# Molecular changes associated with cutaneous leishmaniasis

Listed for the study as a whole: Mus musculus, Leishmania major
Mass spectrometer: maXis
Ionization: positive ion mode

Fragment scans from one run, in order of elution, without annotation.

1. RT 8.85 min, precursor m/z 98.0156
# MZ|Rel. Int.
74.938|16
75.003|19
84.005|44
86.009|20
87.007|65
90.950|56
93.009|31
96.013|100

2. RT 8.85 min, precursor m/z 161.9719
# MZ|Rel. Int.
77.935|11
81.072|10
91.944|15
93.959|13
96.941|12
102.958|21
103.950|18
104.958|10
116.974|100
117.984|35
118.947|15
134.988|11
148.964|18
157.024|10

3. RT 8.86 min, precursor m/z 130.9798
# MZ|Rel. Int.
80.933|45
85.010|18
89.908|51
90.950|14
97.011|17
98.012|13
98.946|43
107.016|41
107.945|100
108.961|26
115.964|19
116.956|26
121.964|41
125.958|68

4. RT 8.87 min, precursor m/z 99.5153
# MZ|Rel. Int.
74.939|10
79.001|3
87.007|24
88.007|5
88.025|3
89.951|3
90.951|13
92.953|12
95.011|5
96.012|36
97.012|100
98.010|19

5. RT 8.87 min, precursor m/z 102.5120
# MZ|Rel. Int.
82.056|13
82.932|7
84.928|7
88.025|35
91.004|77
96.942|10
97.034|24
98.941|6
100.009|100
100.939|11

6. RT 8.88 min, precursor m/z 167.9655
# MZ|Rel. Int.
84.962|100
85.056|12
87.960|11
102.972|36
104.962|9
105.965|32
108.079|9
116.970|9
118.951|9
120.982|9
123.977|11
125.093|14
125.980|9
150.964|9

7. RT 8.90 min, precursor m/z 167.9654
# MZ|Rel. Int.
84.930|7
84.963|100
95.018|9
102.974|70
105.965|16
110.961|7
116.954|7
125.095|9
125.963|8
126.079|8
126.939|8
126.969|15
140.955|7
151.112|7

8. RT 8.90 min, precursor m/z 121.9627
# MZ|Rel. Int.
75.955|5
80.934|100
88.954|5
89.952|5
90.951|9
98.945|75
99.951|33
100.940|5
108.937|17
108.960|8
113.972|5
116.956|12
117.960|28
121.963|24

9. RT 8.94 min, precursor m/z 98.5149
# MZ|Rel. Int.
84.006|11
85.008|3
87.007|86
88.951|7
90.950|49
91.950|5
95.013|7
96.012|100
97.013|15

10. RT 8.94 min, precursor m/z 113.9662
# MZ|Rel. Int.
90.951|100
91.004|10
99.009|5
100.009|8
100.945|12
108.014|8
108.960|57
109.013|4
113.967|5

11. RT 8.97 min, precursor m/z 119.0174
# MZ|Rel. Int.
76.936|54
80.932|32
85.009|35
85.947|17
86.950|17
90.904|15
91.058|21
94.947|100
95.956|16
105.019|16
112.956|51
114.952|27
116.953|17
116.974|18

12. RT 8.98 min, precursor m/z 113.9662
# MZ|Rel. Int.
90.950|100
91.004|6
100.946|12
108.961|49

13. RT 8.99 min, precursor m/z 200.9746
# MZ|Rel. Int.
90.950|55
102.949|33
103.958|30
108.961|26
114.951|50
117.935|27
121.965|23
125.964|24
128.954|39
132.963|100
133.962|26
148.983|27
155.976|60
174.991|22

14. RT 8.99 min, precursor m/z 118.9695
# MZ|Rel. Int.
76.936|63
85.948|36
94.013|17
94.946|100
96.954|16
103.017|14
103.958|15
104.942|14
106.019|54
112.956|28
113.025|21
114.951|15
116.974|15
118.972|16

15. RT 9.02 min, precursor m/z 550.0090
# MZ|Rel. Int.
74.936|22
90.952|29
92.949|19
95.013|21
108.961|45
115.963|49
133.972|100
151.985|33
202.963|19
245.943|18
247.936|48
250.913|29
321.930|22
526.991|45

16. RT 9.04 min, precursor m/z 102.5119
# MZ|Rel. Int.
79.021|13
86.081|7
88.027|100
97.031|46

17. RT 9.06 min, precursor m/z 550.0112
# MZ|Rel. Int.
86.099|18
90.952|37
92.949|15
115.962|54
133.973|100
151.981|23
175.990|15
212.920|16
245.939|24
247.935|42
321.934|23
526.997|30
527.495|15
545.965|15

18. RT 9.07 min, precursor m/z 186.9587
# MZ|Rel. Int.
90.951|35
104.954|12
108.963|17
113.965|17
116.972|11
118.970|100
119.977|10
121.968|12
124.089|32
125.963|9
136.956|36
136.980|13
148.090|11
165.119|9

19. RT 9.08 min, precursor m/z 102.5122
# MZ|Rel. Int.
79.021|24
84.963|10
88.026|100
90.999|20
95.032|20
97.028|73

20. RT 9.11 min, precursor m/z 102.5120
# MZ|Rel. Int.
74.979|12
88.027|100
88.057|20
97.012|43
97.031|81

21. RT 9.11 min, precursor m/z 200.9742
# MZ|Rel. Int.
90.952|100
108.959|21
114.975|33
125.961|33
128.954|17
131.978|27
133.965|16
141.965|24
142.965|25
146.963|19
148.983|23
149.989|24
153.958|29
177.959|29

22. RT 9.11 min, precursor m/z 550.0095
# MZ|Rel. Int.
74.939|12
90.952|15
95.012|30
108.960|17
115.963|44
133.973|100
151.982|73
245.939|14
246.922|23
247.933|44
248.917|14
326.905|13
344.898|14
526.991|18

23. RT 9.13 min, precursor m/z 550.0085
# MZ|Rel. Int.
90.952|26
95.012|18
108.960|25
115.961|34
117.962|18
131.975|26
133.973|100
151.983|23
184.954|14
245.939|17
247.928|21
248.917|15
250.913|32
526.991|23

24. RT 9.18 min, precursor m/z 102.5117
# MZ|Rel. Int.
77.019|10
79.022|45
84.964|12
88.027|100
97.013|10
97.033|24

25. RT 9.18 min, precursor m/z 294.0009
# MZ|Rel. Int.
84.962|37
107.012|12
148.094|9
205.981|11
206.981|38
207.980|26
208.986|100
211.941|10
222.979|12
223.985|12
250.968|14
251.978|18
252.975|20
254.912|10

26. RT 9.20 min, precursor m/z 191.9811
# MZ|Rel. Int.
84.962|10
90.906|13
92.903|9
105.971|8
107.964|11
108.904|8
117.967|13
119.955|8
123.006|8
123.965|100
126.973|8
135.047|14
148.976|9
152.959|10

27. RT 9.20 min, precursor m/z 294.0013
# MZ|Rel. Int.
133.976|10
149.008|11
156.997|10
193.106|10
206.981|58
207.985|44
208.986|100
222.975|21
223.983|12
224.983|17
238.923|10
246.897|10
250.976|29
252.974|45

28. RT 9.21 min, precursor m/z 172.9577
# MZ|Rel. Int.
84.961|28
90.907|100
90.949|25
97.010|44
99.006|45
107.953|27
108.916|62
113.973|16
118.912|19
122.022|42
130.968|39
131.933|30
149.941|45
167.953|25

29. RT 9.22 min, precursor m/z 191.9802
# MZ|Rel. Int.
81.074|5
82.952|9
84.964|10
100.949|5
102.972|9
105.967|14
107.933|5
107.962|27
121.969|14
122.000|6
123.966|100
147.959|5
162.955|5
167.985|5

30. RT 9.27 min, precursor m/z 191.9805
# MZ|Rel. Int.
82.950|14
98.944|9
105.966|54
107.053|13
107.962|25
115.967|8
119.005|8
121.969|20
123.966|100
124.970|11
133.962|15
145.050|8
146.950|16
172.979|9

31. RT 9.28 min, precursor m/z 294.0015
# MZ|Rel. Int.
84.962|16
107.036|14
118.074|12
176.959|16
177.859|17
199.957|16
206.980|39
207.985|57
208.985|100
222.977|14
223.973|15
251.974|21
252.038|11
252.983|17

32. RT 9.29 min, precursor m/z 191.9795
# MZ|Rel. Int.
82.938|4
90.907|7
92.903|6
105.076|7
105.965|20
108.964|9
116.973|8
121.969|19
123.967|100
125.972|5
133.961|8
135.049|17
164.957|8
168.944|6

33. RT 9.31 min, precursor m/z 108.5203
# MZ|Rel. Int.
81.048|5
86.012|17
87.006|99
88.958|4
89.955|4
92.950|4
93.011|5
95.016|34
96.012|100
97.014|5
97.030|8
103.010|6
104.019|7
105.016|23

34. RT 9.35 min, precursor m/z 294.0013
# MZ|Rel. Int.
84.965|36
90.942|15
118.943|14
133.981|16
162.970|15
200.928|18
205.979|18
206.984|57
207.983|61
208.985|100
223.987|16
224.987|16
252.978|34
280.900|14

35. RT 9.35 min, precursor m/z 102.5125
# MZ|Rel. Int.
79.077|19
86.025|18
88.026|100
91.005|19
97.011|19
97.031|62
98.957|18

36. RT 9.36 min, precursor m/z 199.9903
# MZ|Rel. Int.
90.951|100
97.010|70
107.952|31
108.962|89
114.973|74
125.004|75
125.963|69
133.968|20
135.948|65
146.963|58
153.959|58
155.982|26
176.974|38
177.962|26

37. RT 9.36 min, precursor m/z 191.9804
# MZ|Rel. Int.
83.953|10
90.901|8
100.026|8
102.974|10
105.080|10
105.965|29
107.046|9
107.963|19
116.955|9
118.974|12
119.004|8
123.965|100
137.017|10
181.024|8

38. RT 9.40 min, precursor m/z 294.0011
# MZ|Rel. Int.
84.965|16
88.952|18
162.972|14
170.961|16
179.033|16
181.902|21
182.839|14
196.884|17
206.980|60
207.984|91
208.985|100
250.971|15
251.981|28
252.975|57

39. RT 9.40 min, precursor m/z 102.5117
# MZ|Rel. Int.
79.023|27
81.042|11
87.086|13
88.024|100
91.005|17
91.948|19
97.011|16
97.032|41
99.010|23
100.083|16
100.111|10

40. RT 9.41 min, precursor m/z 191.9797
# MZ|Rel. Int.
82.938|7
89.949|7
105.967|17
107.052|9
121.969|6
122.969|15
123.966|100
124.973|7
125.973|7
164.987|13
167.963|10
170.915|7
186.927|7
188.923|10

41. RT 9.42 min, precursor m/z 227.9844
# MZ|Rel. Int.
84.962|24
90.948|22
108.962|27
113.966|20
114.970|20
117.936|28
118.946|21
123.948|27
126.974|35
131.978|32
136.956|81
149.986|24
156.971|22
181.953|100

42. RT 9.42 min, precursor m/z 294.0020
# MZ|Rel. Int.
79.056|10
115.960|9
175.006|9
190.965|16
191.889|10
200.875|9
206.985|48
207.985|21
208.985|100
224.982|16
250.908|13
251.986|18
252.971|24
264.932|9

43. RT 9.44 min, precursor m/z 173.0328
# MZ|Rel. Int.
84.966|13
90.906|100
90.952|21
108.915|24
122.023|37
125.960|36
126.926|14
131.935|17
132.004|30
140.034|16
148.978|29
149.941|26
150.015|19
167.950|16

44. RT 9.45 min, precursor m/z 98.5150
# MZ|Rel. Int.
78.003|8
86.972|9
87.006|49
88.956|7
89.951|5
90.951|35
93.010|7
95.013|4
96.012|100
96.102|8

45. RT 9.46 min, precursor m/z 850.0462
# MZ|Rel. Int.
113.095|5
167.961|7
175.989|7
245.938|8
246.920|9
254.969|7
299.935|10
321.927|5
379.033|5
431.948|7
543.959|9
675.977|11
808.004|100
808.999|14

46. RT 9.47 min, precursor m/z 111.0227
# MZ|Rel. Int.
78.001|4
78.998|4
87.007|100
90.950|18
92.020|4
96.012|95
97.013|25
99.950|16
100.945|10
105.016|12
106.021|10
107.019|3
108.961|18

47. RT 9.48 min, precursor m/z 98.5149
# MZ|Rel. Int.
75.001|6
85.007|8
86.012|8
87.007|49
89.952|4
90.949|22
93.016|7
96.012|100
96.081|7

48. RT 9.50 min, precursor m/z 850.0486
# MZ|Rel. Int.
175.995|19
230.926|13
243.945|12
245.938|23
248.925|11
263.953|10
266.928|11
299.931|9
319.935|9
563.965|13
655.976|12
675.984|22
807.997|100
809.002|23

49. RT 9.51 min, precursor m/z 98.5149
# MZ|Rel. Int.
84.005|17
85.000|17
87.008|31
90.950|69
93.011|8
95.988|10
96.012|100
97.014|7

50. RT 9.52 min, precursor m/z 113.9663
# MZ|Rel. Int.
74.938|3
77.904|4
89.955|3
90.950|100
100.010|5
100.945|13
107.947|6
108.015|5
108.960|61
113.964|4

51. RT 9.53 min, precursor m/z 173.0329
# MZ|Rel. Int.
90.906|53
90.949|20
97.010|33
99.003|17
104.010|12
107.953|21
108.928|21
108.988|12
122.022|100
126.999|14
130.969|21
131.975|25
132.011|20
167.955|22

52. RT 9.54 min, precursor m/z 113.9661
# MZ|Rel. Int.
90.950|100
99.008|3
100.948|8
108.017|4
108.960|41
113.965|9

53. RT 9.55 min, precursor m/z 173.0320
# MZ|Rel. Int.
80.996|36
85.949|19
90.904|67
90.955|20
97.014|50
99.005|100
107.952|46
122.019|98
125.964|39
140.033|19
149.947|39
149.970|21
150.015|36
157.039|19

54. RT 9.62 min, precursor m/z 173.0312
# MZ|Rel. Int.
89.943|13
90.948|36
93.023|13
97.009|100
99.005|32
107.954|23
117.016|20
120.046|15
122.022|72
125.963|49
130.972|20
131.928|14
149.939|18
150.004|14

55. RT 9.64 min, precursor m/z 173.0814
# MZ|Rel. Int.
90.906|26
97.012|27
99.005|32
104.011|23
108.989|21
112.957|25
118.946|17
122.021|100
125.963|18
132.010|14
148.979|43
150.019|47
167.951|32
173.082|13

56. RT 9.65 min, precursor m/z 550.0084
# MZ|Rel. Int.
74.939|54
90.951|81
115.964|25
133.975|100
151.981|48
184.954|23
247.931|29
265.945|26
266.930|25
268.919|22
319.934|34
321.935|32
526.999|22
527.995|25

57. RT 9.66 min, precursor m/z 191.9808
# MZ|Rel. Int.
84.973|10
101.953|13
105.965|33
113.969|13
116.967|14
121.970|21
123.965|100
133.961|28
146.983|11
148.976|17
150.974|23
167.980|16
169.962|17
188.925|15

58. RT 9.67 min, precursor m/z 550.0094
# MZ|Rel. Int.
74.940|25
90.952|22
92.950|30
108.957|27
115.968|48
133.971|100
141.973|18
149.954|16
151.974|19
248.924|20
265.946|29
368.290|19
404.097|17
544.679|16

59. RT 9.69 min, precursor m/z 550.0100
# MZ|Rel. Int.
74.940|21
95.013|41
101.992|19
110.958|29
115.961|39
131.978|35
133.973|100
151.985|32
212.922|19
236.953|21
245.942|25
246.925|20
299.927|23
336.801|23

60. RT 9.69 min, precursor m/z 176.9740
# MZ|Rel. Int.
90.951|100
91.059|14
107.953|49
108.960|49
113.968|19
114.973|27
125.019|20
125.965|45
129.074|15
131.981|14
142.042|13
146.965|26
153.938|19
153.960|51
